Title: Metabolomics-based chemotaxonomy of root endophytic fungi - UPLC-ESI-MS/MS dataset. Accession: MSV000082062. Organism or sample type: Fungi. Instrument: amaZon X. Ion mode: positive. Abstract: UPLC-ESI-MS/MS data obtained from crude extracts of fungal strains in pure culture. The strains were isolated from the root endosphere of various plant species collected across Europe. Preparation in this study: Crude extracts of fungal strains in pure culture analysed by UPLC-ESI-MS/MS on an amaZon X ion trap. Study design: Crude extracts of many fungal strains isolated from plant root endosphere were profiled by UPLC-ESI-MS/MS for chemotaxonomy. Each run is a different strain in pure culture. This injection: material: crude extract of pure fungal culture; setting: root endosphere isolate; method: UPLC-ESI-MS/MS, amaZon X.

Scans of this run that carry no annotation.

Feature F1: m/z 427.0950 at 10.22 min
over 40%	409.3114 407.2888 345.2572 322.3853
10 to 40%	410.2356 408.2738 398.0330 395.2605 392.0930 389.2615 381.3493 370.1158 369.2208 363.9592 355.0596 346.1680 328.0370 327.1957 323.2814 315.9773 315.0352 314.1528 299.2413 295.0272 287.1013 285.1572 283.1432 269.1312 267.1779 266.1602 254.2001 215.0859 211.0176 185.0822 149.1567 148.1635

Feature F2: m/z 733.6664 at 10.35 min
over 40%	593.3186 575.3231 435.3234
10 to 40%	731.3576 716.3276 715.3359 715.0364 594.2942 592.3165 591.2818 577.2850 576.2891 527.1968 436.3311 369.1629
up to 10%	724.5652 717.3552 716.0374 714.3542 714.1423 713.9216 713.2794 701.0020 697.0803 692.8057 687.1928 671.2109 595.2616 528.2310 509.1951 477.2611 445.0313 437.3049 387.2692 370.2667 367.1923

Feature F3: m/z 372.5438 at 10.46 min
over 40%	300.2447
10 to 40%	355.2533 354.3259 301.2618 282.2601
up to 10%	336.2591 302.1811 283.2747 268.1469 265.2009 198.2404 117.0551 111.1154

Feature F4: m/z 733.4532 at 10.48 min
over 40%	593.3158 575.3245 435.3238
10 to 40%	731.3165 716.3174 715.3538 594.3010 576.3065 436.3111
up to 10%	713.1336 595.2603 592.2974 591.3127 577.3347 527.1598 453.2620 437.3988 387.1986 369.2309

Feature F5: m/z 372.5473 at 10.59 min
over 40%	300.2590 116.1183
10 to 40%	354.3338 350.2037 301.2278 283.3268 282.3358 268.1989 117.0626
up to 10%	362.0531 360.3076 360.0531 356.1157 355.4115 355.0229 353.0887 350.8760 348.8342 336.3374 323.0997 317.2245 310.2717 299.8344 297.2404 284.2260 282.0178 278.0538 269.3271 266.1782 265.2380 221.1490 207.1156 189.1783 158.0530 149.0843 121.0843

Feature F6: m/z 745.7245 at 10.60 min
over 40%	699.3027 683.3223 415.1400
10 to 40%	700.3575 684.3658 416.0804
up to 10%	709.3972 701.3308 682.2237 665.3073 664.3295 648.5791 607.4196 593.3152 589.2100 479.2956 437.9596 435.3166 432.7720 323.0974

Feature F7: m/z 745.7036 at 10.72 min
over 40%	699.3428 698.4081 697.3400 593.2877 589.3191 435.2994
10 to 40%	729.4175 727.1610 607.3135 575.2458 557.1531 415.1317 399.1195 367.2079
up to 10%	743.2461 728.0056 726.3257 725.4339 725.1838 721.1434 715.5167 707.2172 700.3560 700.0446 684.2466 683.4863 663.3887 647.3418 634.9821 605.2104 603.6136 575.3858 497.1752 453.3097 401.1104 368.1978

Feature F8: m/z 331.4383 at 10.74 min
over 40%	313.1863 295.1729
10 to 40%	314.2001
up to 10%	312.1462 311.3344 296.1003 294.1050 277.2224 269.1156 267.1310 254.1127 249.1730 243.9909 240.2316 239.1155 237.0839 231.2108 223.0667 222.1781 221.0412 220.2718 213.0239 203.1710 201.1179 192.0657 191.0436 189.1723 185.1353 183.8951 183.0021 177.0530 172.0843 146.9222 145.1506 140.0216 133.1111

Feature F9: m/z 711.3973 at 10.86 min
over 40%	693.2354 573.2726 433.2706 367.1704
10 to 40%	709.4141 694.3685 692.5447 692.1779 691.3259 675.2137 674.2507 537.1799 533.2491 516.4474 472.4512 437.1479 329.0840
up to 10%	702.4912 677.2450 667.1796 665.2904 657.2389 634.0446 632.4945 632.2649 609.1743 596.9276 570.2722 555.6484 471.2406 400.3269 368.2297 366.0882 365.2693 360.1297 348.1479

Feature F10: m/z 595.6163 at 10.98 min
over 40%	509.2315 439.1335
10 to 40%	579.1608 577.2572 510.2343 484.1392 483.0683 470.0461 469.1931 440.2317 437.1320 402.0877 347.1183 331.1801 326.9759 271.1161 243.0726
up to 10%	580.0903 576.1260 571.2476 525.9991 507.1831 465.0823 429.2445 423.2037 406.1582 405.6765 403.1200 402.3575 401.2209 375.1459 315.0944 303.7338 290.9815 287.2282 257.0876

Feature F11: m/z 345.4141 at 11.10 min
over 40%	327.1900 313.2187 295.1661
10 to 40%	328.1906 314.1942 296.1794 277.1694 267.2155 253.1625 237.1439 235.1352 191.1417 189.1654
up to 10%	309.1570 289.1118 285.1471 278.2197 271.1483 263.1423 254.1077 239.1129 236.1603 225.1396 205.1117 203.1063 201.2181 199.1106 187.0839 185.1272 179.1007 163.1196 161.0946 155.1430 147.0901 121.0902 119.1591

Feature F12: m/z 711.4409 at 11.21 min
over 40%	709.2910 589.3602 587.3939 367.1700
10 to 40%	590.3473 588.3934
up to 10%	694.9290 694.3734 693.5042 693.1210 692.2233 641.2092 629.4010 591.3840 368.1849

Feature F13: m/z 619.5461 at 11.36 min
over 40%	499.3232
10 to 40%	539.2698 500.3193
up to 10%	602.2188 601.1414 600.0635 561.2520 540.2932 515.3312 501.3010 455.4010 265.1826 239.0201

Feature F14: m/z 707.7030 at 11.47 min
over 40%	587.3692
10 to 40%	588.3071
up to 10%	705.3627 693.3015 689.2849 627.3062 589.4218 543.3156 526.3022 525.2343

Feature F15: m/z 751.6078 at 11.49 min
over 40%	631.3655
10 to 40%	709.3343 632.3927
up to 10%	749.5007 735.4205 734.4891 734.2451 733.2989 732.4917 732.1653 731.4041 731.1907 716.3914 711.2939 710.2804 671.3518 663.4224 633.3354 595.4020 591.3738 587.2858 569.1936

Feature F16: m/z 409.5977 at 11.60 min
over 40%	309.1717 267.1381
10 to 40%	392.2599 391.2281 321.1520 310.2250 295.1585 268.0834 265.1654 263.1451 251.1227 227.1160 213.0971
up to 10%	334.2223 322.2178 307.0369 303.1446 296.1178 293.1971 292.1432 291.1433 289.1576 281.1694 279.2357 266.1924 253.1748 252.1057 249.1909 223.1477 214.0948 211.1205 196.0895 195.0920 185.1535 183.0742 177.1571

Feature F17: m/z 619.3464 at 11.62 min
over 40%	499.3297
10 to 40%	600.1758 539.2633 500.3197 437.1958
up to 10%	617.3262 608.7467 601.3489 599.5585 599.0831 597.7302 586.6477 585.3246 584.2815 582.3469 582.1180 581.1439 576.3909 573.4766 572.1559 563.0750 521.0255 515.2920 507.1560 502.1720 501.2565 414.2052 397.0450 387.1786 384.2265 362.1743 325.2071 320.0784 301.0760 204.0239 203.1567

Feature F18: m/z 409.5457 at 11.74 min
over 40%	309.2155 267.1555
10 to 40%	392.2221 391.2630 335.1910 334.0648 333.2336 321.1354 311.1342 295.1595 283.1066 268.1324 263.1562 251.1047 227.1749 225.1426 213.0747 195.0664 185.1665
up to 10%	322.0971 317.2404 307.2028 303.1940 294.2416 285.1017 280.1911 265.1448 261.0920 252.1461 241.0811 239.1050 233.1465 229.0381 223.1493 211.2110 129.0808

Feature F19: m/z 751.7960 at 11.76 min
over 40%	709.2661 632.3693 631.3751
10 to 40%	734.3555 733.3212 711.2692 710.2615
up to 10%	735.3284 732.3085 731.6542 731.3199 730.6605 730.4617 724.3665 718.4855 715.4421 707.2928 706.4188 703.7099 671.3290 664.3712 653.1781 651.4821 633.3434 613.0224 609.2760 593.3425 587.5477 575.3210 563.9596 543.3602 477.3260 471.0555 435.2442 368.3349 343.1707

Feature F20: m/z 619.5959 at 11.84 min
over 40%	499.3297
10 to 40%	601.2365 600.0865 500.3216 332.1282 203.1534
up to 10%	603.0901 602.1086 600.2544 593.8661 582.8345 582.1315 567.4011 562.1787 555.2764 555.0673 539.2631 516.2817 515.3315 512.9282 509.2171 503.1543 502.2155 501.2416 484.3348 466.0086 455.3494 451.3197 422.0323 380.0218 359.1780 310.1086 309.0429 292.9905 237.2327 201.1218

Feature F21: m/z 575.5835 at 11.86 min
over 40%	455.2997
10 to 40%	563.7719 559.0506 558.2780 557.2075 532.2720 531.3467 529.3093 494.3923 487.3905 476.0709 465.2094 456.2605 411.3201 393.3924 393.1706 367.2093 366.0148 336.9908 302.0299 295.2902
up to 10%	553.1780 549.5641 533.5545 519.5840 495.3632 495.2179 493.1158 490.3350 470.2717 461.0845 417.1848 413.1428 409.1334 322.7407 292.1780

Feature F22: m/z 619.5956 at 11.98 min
over 40%	499.3242
10 to 40%	601.2508 600.2402 500.3305
up to 10%	603.3165 602.4472 602.0600 601.6030 599.4000 585.1387 583.3509 583.1490 582.2107 574.4160 573.3196 564.0039 561.2580 540.2684 539.4297 539.2107 494.2382 479.2725 464.2407 455.2330 437.2485 432.3968 390.2098 374.1860 332.1435 330.2011 295.1158 265.0504 257.0414 255.0412 239.0538 217.1467

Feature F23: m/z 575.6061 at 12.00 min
over 40%	476.1822
10 to 40%	559.2972 558.0774 556.2378 529.3599 528.3605 515.3044 477.1873 456.2564 455.3771 425.3044 377.1999 271.0276
up to 10%	561.1660 558.3815 557.2975 556.0151 555.6736 543.2185 541.2464 540.2771 531.3719 530.3240 517.2675 495.0500 475.7648 471.3030 446.3345 443.2322 423.2609 405.0589 399.2424 389.2870 365.3349 327.1199 260.0145

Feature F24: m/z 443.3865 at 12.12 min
over 40%	427.2919 425.3224 186.1880
10 to 40%	424.5077 424.2703 407.3107 300.2839 282.3089 187.1505
up to 10%	437.7162 428.0614 426.1902 412.2721 409.2709 406.2998 397.2488 393.1738 380.2994 363.2856 344.0661 337.0948 332.1378 331.1696 318.2167 317.1689 314.1742 301.1658 283.1623 268.7097 261.1001 251.1158 245.0956 215.1438 211.0964 188.0289 159.1154

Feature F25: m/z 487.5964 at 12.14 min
over 40%	471.2475 469.1608 468.0494 445.2333 423.2614 407.3064 376.2392 315.2234 305.1151
10 to 40%	484.0673 480.9590 480.3969 468.3473 462.3344 458.3655 455.3101 450.1148 449.3022 447.1638 443.2123 442.1387 427.3943 426.1755 420.0217 408.1155 406.9908 399.2094 388.2760 388.0863 387.1720 377.8349 367.2143 357.0383 319.2340 318.9855 150.9907

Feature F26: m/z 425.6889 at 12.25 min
over 40%	407.2401
10 to 40%	408.2326 231.0865 189.0461
up to 10%	409.2648 406.2325 403.3472 397.2174 390.2358 389.2758 380.0826 379.2830 361.1945 356.1769 355.1651 339.1157 338.1262 337.2375 327.2294 325.1809 319.1951 313.1479 311.0819 310.1165 309.1371 301.0491 295.1205 271.1193 239.1676 229.1002 213.1685 193.1775 175.1693

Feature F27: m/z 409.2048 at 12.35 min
over 40%	391.2610 269.1409 211.1330
10 to 40%	351.2165 295.1394 285.0873 283.0814 270.1589 267.0764 265.1186 251.1192 212.1684 183.0501 173.1179
up to 10%	392.2594 389.2607 373.2642 363.2046 321.1708 311.2381 303.2167 286.1274 284.1411 281.1613 277.0528 266.1216 264.2411 253.0499 249.0653 225.0764 221.1251 199.1183 187.1349 169.1935 159.1877 123.1414

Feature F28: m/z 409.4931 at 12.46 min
over 40%	269.1404 211.1416
10 to 40%	391.2502 283.1692 267.1972 190.0759
up to 10%	407.4194 390.8389 363.2658 351.1304 325.1790 320.1774 309.2534 307.1917 295.1072 285.1162 284.2055 284.0370 270.3188 266.1168 265.2135 257.1748 253.1593 251.1415 231.1491 227.1266 226.0312 225.1122 213.1461 212.0632 203.2025 199.0254 189.1506 170.0530 159.1570 143.0844

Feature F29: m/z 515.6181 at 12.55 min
over 40%	457.3339 415.2199
10 to 40%	496.3003 458.4001 418.2781 416.2637 350.7126 350.2357
up to 10%	499.2754 498.2534 497.1889 492.9603 482.0620 480.7094 479.3499 475.1732 471.2840 469.3139 468.3077 467.0579 459.3622 455.2888 454.2554 451.2167 441.1116 439.1565 426.1022 422.3354 414.2829 413.1094 403.1108 395.0955 351.2917 337.1533 323.0216 318.9601

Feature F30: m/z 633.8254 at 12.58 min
over 40%	615.3837 396.2354 395.2932
10 to 40%	617.2830 616.2847 614.9607 614.1140 600.4084 598.4323 597.1061 596.2036 591.3044 587.2000 575.4385 574.2155 553.5579 553.1992 494.7586 397.2410 369.1531 365.7422 350.9057 349.8016 337.1331 334.3789 334.0569 303.1060 221.2056
up to 10%	614.4542 601.2704 599.4620 597.8075 509.3201 467.2194 412.0091 327.8372

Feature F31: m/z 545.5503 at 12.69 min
over 40%	529.1226 528.3133 527.2029 526.3647 515.2371 504.3217 503.2143 500.1468 499.3767 487.2539 473.6788
10 to 40%	538.9293 530.2463 529.3596 528.5283 498.3946 488.3036 485.2256 479.1737 476.9527 464.2558 463.0694 448.1397 434.9325 433.4928 433.0863 425.1130 416.0843 406.8344 404.0573 387.2564 349.9294 335.1095 324.2488 293.7098 280.0848

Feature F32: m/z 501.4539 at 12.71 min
over 40%	485.2776 483.3025 482.3262 402.2448 401.2348
10 to 40%	484.4011 484.0269 483.5726 482.7904 472.3912 470.3522 470.1527 468.4001 460.9852 458.9296 455.9093 454.1824 446.3519 443.3162 439.2127 434.2106 430.1866 422.2055 421.1814 404.3067 404.0105 403.2903 387.2185 376.2406 373.7719 359.2609 348.9936 331.1121 305.0762 265.2094 232.1779

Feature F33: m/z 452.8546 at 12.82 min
over 40%	312.3785
10 to 40%	313.3779 310.3687
up to 10%	311.3881

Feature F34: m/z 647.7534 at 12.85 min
over 40%	630.3712 441.2616
10 to 40%	631.3469 628.3806 592.3040 591.3118 442.2221 385.2062 347.0781 329.1420 291.0493 235.0635
up to 10%	637.7406 630.5746 629.5376 629.1871 628.7412 628.1431 625.6826 612.4230 603.3003 590.5280 550.4840 549.0897 535.2878 533.1827 528.3579 527.3330 479.2379 447.1156 423.1989 395.1238 386.2132 330.1117 216.0846 198.8933

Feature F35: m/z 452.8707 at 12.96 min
over 40%	312.3336
10 to 40%	413.1937 411.1706 325.1404 313.3791 310.3184 309.1042 295.1166 184.1763
up to 10%	449.0959 436.8204 436.3034 435.3641 434.9814 433.0539 432.7329 432.4203 432.0682 431.7430 431.3200 430.9134 410.2220 371.3467 369.3045 339.0858 323.0798 319.0013 312.8468 311.1609 297.1008 172.1790

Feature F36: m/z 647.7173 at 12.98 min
over 40%	507.3015 441.2714
10 to 40%	630.4290 629.2539 628.3199 611.3268 592.3226 591.3124 508.3275 442.2923 385.2832 347.1798
up to 10%	645.3978 644.2503 643.2214 631.3226 627.4769 627.1823 613.3142 612.4000 610.1046 607.0358 528.4529 527.3679 509.3015 481.1323 479.2226 391.3106 386.2039 369.1124 367.1145 329.1561 311.0458 292.0109 291.0292 235.0384

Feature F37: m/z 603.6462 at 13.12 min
over 40%	585.3357 483.4151
10 to 40%	588.2506 587.2156 586.3961 586.1882 584.5347 584.3078 584.0154 583.2634 566.1000 563.1882 562.3291 561.2357 559.1699 557.9962 557.5253 557.1455 555.4613 545.2410 543.3842 541.1213 523.2938 505.3163 501.1057 497.1620 491.0985 485.4191 484.2156 423.0314 376.3403 375.1890 373.2957 337.0944 319.0775 261.1499

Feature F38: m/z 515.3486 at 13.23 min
over 40%	395.2733
10 to 40%	436.2476 435.2827 396.2927 257.2811
up to 10%	496.2684 411.3788 397.2520 391.2336 347.2263 312.2741 284.2509 283.3268 256.2334 142.9001

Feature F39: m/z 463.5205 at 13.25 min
over 40%	447.2588 445.2568 404.2757 385.3174 355.1442 337.1479
10 to 40%	461.5266 459.7378 453.3400 447.9928 444.3541 441.0923 440.2430 429.2415 426.1611 421.5083 421.2541 405.2993 405.0465 403.0556 387.3045 378.2263 368.9600 363.2845 360.9606 356.2405 342.6609 305.0667 292.3654 283.3076 282.9927 208.1157 199.0324 177.0530 172.0331 166.8663

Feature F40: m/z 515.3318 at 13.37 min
over 40%	435.2694 395.2525
10 to 40%	436.4044 436.2218 284.1857 283.3521 257.2414
up to 10%	512.2908 506.3524 505.1355 499.2164 498.2493 497.2428 496.3293 492.8354 492.1244 491.5245 486.7122 478.9594 468.8970 459.2281 434.4419 432.9103 422.4668 415.3755 408.8710 396.2621 391.2432 387.2135 381.2729 347.1492 328.0876 319.2997 315.2812 298.3029 256.1931
